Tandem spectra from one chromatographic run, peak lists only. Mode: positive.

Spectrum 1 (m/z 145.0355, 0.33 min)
78.9972 [59] 97.0079 [161] 99.0035 [70] 100.1123 [127] 104.0088 [50] 122.0195 [999]

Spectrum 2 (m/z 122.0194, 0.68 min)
60.9868 [43] 78.9972 [104] 80.9928 [43] 97.0078 [266] 99.0034 [137] 104.0086 [50] 122.0195 [999]

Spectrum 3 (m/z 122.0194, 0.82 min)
60.9868 [42] 78.9972 [107] 80.9928 [44] 97.0078 [242] 99.0035 [124] 104.0088 [46] 122.0195 [999]

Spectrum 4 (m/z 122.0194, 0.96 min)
60.9869 [54] 78.9972 [96] 80.9928 [37] 97.0079 [243] 99.0035 [139] 104.0087 [45] 122.0195 [999]

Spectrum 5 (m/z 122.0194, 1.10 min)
60.9868 [36] 78.9972 [88] 80.9928 [38] 97.0079 [295] 99.0035 [129] 104.0087 [41] 122.0195 [999]

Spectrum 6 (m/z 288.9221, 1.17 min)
90.9769 [913] 220.9349 [999] 288.9224 [57]

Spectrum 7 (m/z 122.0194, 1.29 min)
57.9955 [6] 60.9869 [100] 71.9882 [7] 78.9972 [153] 80.9929 [55] 97.0079 [143] 99.0034 [81] 104.0088 [72] 105.0372 [12] 122.0195 [999]

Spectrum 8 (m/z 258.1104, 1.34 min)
60.0812 [88] 86.0967 [210] 104.1072 [999] 125.0003 [246] 140.0683 [149] 141.0719 [144] 184.0733 [56] 258.1105 [628]

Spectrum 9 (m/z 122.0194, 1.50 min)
60.9869 [113] 62.9663 [14] 65.0714 [14] 78.9974 [136] 80.9931 [71] 97.0079 [176] 99.0036 [146] 104.0092 [74] 122.0195 [999]

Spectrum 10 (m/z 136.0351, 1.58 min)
60.9868 [67] 78.9973 [80] 80.9929 [92] 97.0078 [86] 99.0034 [185] 104.0090 [128] 113.0190 [410] 122.0195 [999] 136.0350 [286]

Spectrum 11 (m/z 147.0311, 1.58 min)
55.9349 [50] 84.0811 [88] 97.0079 [84] 99.0035 [48] 124.0152 [999] 128.9510 [101] 142.0257 [162]

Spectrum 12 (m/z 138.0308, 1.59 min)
97.0081 [79] 99.0034 [64] 113.0192 [51] 115.0148 [378] 122.0196 [133] 124.0152 [999] 133.0254 [109] 136.0352 [96]

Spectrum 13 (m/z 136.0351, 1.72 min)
78.9972 [60] 80.9929 [52] 97.0079 [140] 99.0035 [217] 104.0087 [50] 113.0191 [351] 122.0195 [999] 136.0352 [259]

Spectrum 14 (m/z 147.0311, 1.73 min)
55.9349 [58] 97.0078 [58] 99.0034 [42] 124.0152 [999] 128.9509 [126] 142.0258 [129]

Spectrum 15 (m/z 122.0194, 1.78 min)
60.9868 [38] 78.9972 [102] 80.9928 [35] 97.0079 [257] 99.0035 [127] 104.0086 [42] 120.0240 [11] 122.0195 [999]

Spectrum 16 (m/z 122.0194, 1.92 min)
60.9868 [44] 78.9973 [107] 80.9927 [36] 97.0079 [259] 99.0036 [140] 104.0088 [55] 122.0195 [999]

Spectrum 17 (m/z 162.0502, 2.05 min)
84.9599 [999] 102.9704 [295] 116.9720 [225] 117.9800 [288] 120.9809 [171] 143.9974 [55] 162.0505 [699]

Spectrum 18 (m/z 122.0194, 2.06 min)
60.9868 [42] 78.9973 [103] 80.9927 [41] 97.0079 [233] 99.0035 [131] 104.0088 [51] 122.0195 [999]

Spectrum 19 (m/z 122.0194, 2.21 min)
60.9869 [49] 78.9972 [105] 80.9928 [33] 97.0079 [245] 99.0035 [123] 104.0086 [44] 120.0241 [10] 122.0195 [999]

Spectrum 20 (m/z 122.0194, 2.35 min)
60.9868 [46] 78.9973 [103] 80.9929 [36] 97.0079 [259] 99.0035 [146] 104.0087 [47] 122.0195 [999]

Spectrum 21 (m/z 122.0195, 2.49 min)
60.9868 [36] 78.9973 [100] 80.9928 [38] 97.0079 [247] 99.0035 [126] 104.0086 [45] 122.0195 [999]

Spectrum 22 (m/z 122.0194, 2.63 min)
60.9869 [43] 78.9973 [95] 80.9927 [38] 97.0079 [252] 99.0035 [121] 104.0087 [50] 122.0195 [999]

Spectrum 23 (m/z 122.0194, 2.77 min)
60.9869 [49] 78.9972 [100] 80.9928 [43] 97.0079 [235] 99.0035 [136] 104.0085 [46] 122.0195 [999]

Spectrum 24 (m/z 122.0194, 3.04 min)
56.8995 [7] 60.9869 [104] 78.9972 [132] 80.9929 [57] 97.0079 [149] 99.0036 [98] 104.0087 [50] 122.0196 [999]

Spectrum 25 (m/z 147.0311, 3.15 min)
91.0545 [62] 97.0079 [59] 99.0036 [48] 119.0494 [119] 124.0153 [999] 142.0258 [106]

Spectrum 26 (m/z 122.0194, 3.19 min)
60.9869 [28] 78.9972 [95] 80.9929 [33] 97.0079 [244] 99.0035 [132] 104.0088 [41] 120.0237 [10] 122.0195 [999]

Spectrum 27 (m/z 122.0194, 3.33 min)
60.9868 [36] 78.9973 [95] 80.9927 [35] 97.0079 [256] 99.0035 [136] 104.0087 [43] 122.0195 [999]

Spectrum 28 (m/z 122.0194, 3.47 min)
60.9868 [35] 78.9973 [100] 80.9928 [36] 97.0079 [260] 99.0035 [124] 104.0088 [41] 122.0195 [999]

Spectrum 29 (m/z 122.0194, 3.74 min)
60.9869 [39] 78.9972 [97] 80.9928 [40] 97.0079 [284] 99.0035 [133] 104.0087 [43] 122.0195 [999]

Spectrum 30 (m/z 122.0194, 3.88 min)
60.9869 [44] 78.9972 [85] 80.9927 [33] 97.0079 [292] 99.0035 [141] 104.0088 [39] 122.0195 [999]

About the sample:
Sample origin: Camellia sinensis
MS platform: Thermo Q-Exactive Focus
Material: dark tea leaves
Title: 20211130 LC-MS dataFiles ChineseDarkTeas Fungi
